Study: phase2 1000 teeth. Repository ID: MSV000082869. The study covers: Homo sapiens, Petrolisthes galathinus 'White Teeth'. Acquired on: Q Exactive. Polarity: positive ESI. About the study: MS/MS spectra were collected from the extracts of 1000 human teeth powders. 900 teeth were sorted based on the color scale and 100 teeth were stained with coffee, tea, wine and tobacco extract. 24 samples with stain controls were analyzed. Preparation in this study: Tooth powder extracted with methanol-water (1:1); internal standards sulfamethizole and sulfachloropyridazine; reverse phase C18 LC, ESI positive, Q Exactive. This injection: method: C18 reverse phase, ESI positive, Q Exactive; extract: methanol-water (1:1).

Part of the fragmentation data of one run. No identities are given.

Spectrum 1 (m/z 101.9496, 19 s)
|mass|Intensity|
|:-:|:-:|
|79.018|10000|
|88.023|4614|
|101.950|1957|
|97.028|138|
|91.023|107|

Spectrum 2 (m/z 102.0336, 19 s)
|mass|Intensity|
|:-:|:-:|
|79.018|10000|
|88.023|2673|
|91.023|107|

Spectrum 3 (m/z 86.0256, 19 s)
|mass|Intensity|
|:-:|:-:|
|79.018|10000|
|84.015|494|
|75.010|335|
|77.013|223|

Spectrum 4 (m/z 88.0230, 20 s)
|mass|Intensity|
|:-:|:-:|
|79.018|10000|
|88.023|4744|
|76.018|776|
|81.014|669|
|77.013|434|
|85.023|367|
|77.017|223|
|86.026|191|
|86.018|143|
|85.018|108|

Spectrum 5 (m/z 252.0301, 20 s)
|mass|Intensity|
|:-:|:-:|
|229.014|10000|
|247.025|4714|
|200.983|1353|
|211.004|1267|
|182.973|524|
|154.941|492|
|172.952|453|
|218.994|390|
|136.931|312|
|252.030|266|
|184.988|262|
|166.978|184|
|192.993|178|

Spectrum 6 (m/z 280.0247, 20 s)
|mass|Intensity|
|:-:|:-:|
|229.014|10000|
|247.025|4087|
|211.004|1383|
|200.983|1089|
|257.009|862|
|182.972|413|
|154.941|350|
|172.952|340|
|218.994|313|
|256.904|303|
|275.019|298|
|136.930|215|
|192.992|210|
|184.988|200|

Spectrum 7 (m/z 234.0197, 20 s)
|mass|Intensity|
|:-:|:-:|
|229.014|10000|
|200.983|2769|
|172.952|1699|
|211.004|1090|
|154.941|1042|
|218.994|746|
|182.972|706|
|184.988|606|
|136.931|509|
|190.962|282|
|166.978|280|
|84.960|242|
|186.967|237|
|192.992|144|

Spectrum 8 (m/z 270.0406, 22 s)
|mass|Intensity|
|:-:|:-:|
|229.014|10000|
|247.025|5015|
|270.041|1087|
|211.004|972|
|200.983|889|
|252.030|815|
|264.886|606|
|246.943|515|
|98.984|482|
|172.952|379|
|233.007|331|
|218.994|326|
|246.875|307|
|264.953|238|

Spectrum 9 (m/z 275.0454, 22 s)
|mass|Intensity|
|:-:|:-:|
|229.014|10000|
|247.025|4075|
|211.004|1132|
|200.983|1051|
|257.009|673|
|172.952|429|
|252.030|357|
|218.994|308|
|154.941|253|
|182.972|231|
|184.988|212|
|233.007|201|
|192.992|166|
|136.930|108|

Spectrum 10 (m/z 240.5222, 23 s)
|mass|Intensity|
|:-:|:-:|
|230.018|10000|
|172.952|3708|
|229.014|3494|
|200.983|3237|
|201.987|1543|
|154.941|1177|
|186.968|952|
|214.999|909|
|231.015|881|
|212.007|846|
|218.994|844|
|190.962|740|
|184.988|539|
|181.957|500|

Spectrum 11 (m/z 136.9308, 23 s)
|mass|Intensity|
|:-:|:-:|
|136.931|10000|
|118.920|2109|
|119.060|92|
|91.054|90|
|95.060|77|
|123.038|69|
|84.960|60|

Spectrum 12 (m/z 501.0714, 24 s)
|mass|Intensity|
|:-:|:-:|
|365.043|10000|
|337.011|5010|
|383.053|4517|
|229.014|4392|
|308.980|3611|
|280.949|2047|
|319.001|1904|
|290.969|1617|
|247.025|1594|
|200.983|1548|
|355.022|1447|
|98.984|1184|
|262.938|1066|
|252.918|999|

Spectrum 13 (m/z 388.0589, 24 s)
|mass|Intensity|
|:-:|:-:|
|229.014|10000|
|365.043|9805|
|337.012|7437|
|308.980|6118|
|383.054|4702|
|247.025|4004|
|280.949|3909|
|200.983|3506|
|319.001|2673|
|290.970|2571|
|252.918|2172|
|355.022|2142|
|262.939|1991|
|234.907|1698|

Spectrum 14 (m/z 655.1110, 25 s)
|mass|Intensity|
|:-:|:-:|
|365.043|10000|
|383.054|4922|
|337.012|4060|
|229.014|2678|
|308.980|2610|
|319.001|1481|
|501.072|1332|
|280.949|1310|
|355.022|1152|
|290.969|1127|
|247.025|1077|
|347.032|834|
|200.983|681|
|262.938|656|

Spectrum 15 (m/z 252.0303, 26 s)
|mass|Intensity|
|:-:|:-:|
|229.014|10000|
|247.025|4988|
|200.983|1271|
|211.004|1237|
|182.973|532|
|172.952|491|
|154.941|455|
|218.994|375|
|136.931|306|
|252.030|292|
|184.988|229|
|192.992|179|
|166.978|155|

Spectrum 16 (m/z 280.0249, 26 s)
|mass|Intensity|
|:-:|:-:|
|229.014|10000|
|247.025|4473|
|211.004|1372|
|200.983|1064|
|257.009|905|
|182.973|441|
|154.941|368|
|275.019|356|
|172.952|325|
|218.994|325|
|136.931|223|
|192.992|203|
|184.988|190|
|166.978|135|

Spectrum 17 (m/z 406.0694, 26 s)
|mass|Intensity|
|:-:|:-:|
|365.043|10000|
|383.054|6377|
|229.015|5356|
|337.012|5054|
|308.980|3716|
|247.025|2708|
|280.949|2244|
|200.983|1844|
|355.023|1722|
|290.970|1414|
|319.001|1382|
|252.918|1270|
|326.991|915|
|262.939|880|

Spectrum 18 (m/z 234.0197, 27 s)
|mass|Intensity|
|:-:|:-:|
|229.014|10000|
|200.983|3042|
|172.952|2156|
|98.984|1230|
|218.994|1026|
|211.004|930|
|154.941|790|
|184.988|673|
|190.962|521|
|182.973|428|
|127.015|373|
|136.931|311|
|155.046|266|
|186.967|248|

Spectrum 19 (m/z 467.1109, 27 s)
|mass|Intensity|
|:-:|:-:|
|313.071|10000|
|229.014|2167|
|331.082|1521|
|247.025|861|
|285.040|795|
|177.043|526|
|257.009|338|
|211.004|316|
|133.017|284|
|200.983|206|
|192.992|118|
|238.999|107|

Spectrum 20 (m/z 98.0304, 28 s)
|mass|Intensity|
|:-:|:-:|
|98.030|10000|
|87.004|1531|
|89.025|1313|
|82.018|1135|
|88.991|569|
|91.023|403|
|85.023|274|
|76.018|188|
|77.999|138|
|90.948|136|
|80.020|111|
|96.009|107|
|86.006|93|
|92.986|79|

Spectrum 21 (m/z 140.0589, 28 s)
|mass|Intensity|
|:-:|:-:|
|98.030|10000|
|107.036|1918|
|89.025|1357|
|133.017|710|
|111.038|594|
|140.059|358|
|119.001|224|
|100.991|190|
|82.017|159|
|127.051|154|
|118.046|149|
|115.006|119|
|98.984|101|

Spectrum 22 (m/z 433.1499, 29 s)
|mass|Intensity|
|:-:|:-:|
|313.071|10000|
|331.082|1945|
|229.014|1603|
|247.025|777|
|285.040|638|
|177.043|430|
|257.009|259|
|133.017|199|
|211.004|184|
|200.983|157|
|303.050|102|

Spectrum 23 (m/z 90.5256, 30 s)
|mass|Intensity|
|:-:|:-:|
|79.018|10000|
|88.023|4050|
|76.515|2087|
|85.521|390|
|90.526|306|
|79.520|212|

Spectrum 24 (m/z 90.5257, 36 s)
|mass|Intensity|
|:-:|:-:|
|79.018|10000|
|88.023|4072|

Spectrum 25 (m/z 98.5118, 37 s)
|mass|Intensity|
|:-:|:-:|
|87.004|10000|
|90.947|1072|
|77.999|983|
|96.009|785|

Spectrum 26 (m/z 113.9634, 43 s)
|mass|Intensity|
|:-:|:-:|
|90.948|10000|
|113.963|3513|
|108.958|2581|
|91.057|1763|
|86.060|910|
|96.081|188|

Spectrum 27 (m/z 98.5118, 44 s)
|mass|Intensity|
|:-:|:-:|
|87.004|10000|
|90.948|1455|
|77.999|1007|
|96.009|791|

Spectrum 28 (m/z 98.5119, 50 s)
|mass|Intensity|
|:-:|:-:|
|87.004|10000|
|90.948|1327|
|77.999|870|
|96.009|798|

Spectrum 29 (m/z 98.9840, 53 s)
|mass|Intensity|
|:-:|:-:|
|98.984|10000|
|87.004|4988|
|90.948|732|
|96.009|443|
|77.999|337|
|88.004|228|
|79.018|177|
|88.023|112|
|97.009|104|
|81.070|86|

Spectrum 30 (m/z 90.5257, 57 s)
|mass|Intensity|
|:-:|:-:|
|79.018|10000|
|88.023|4360|
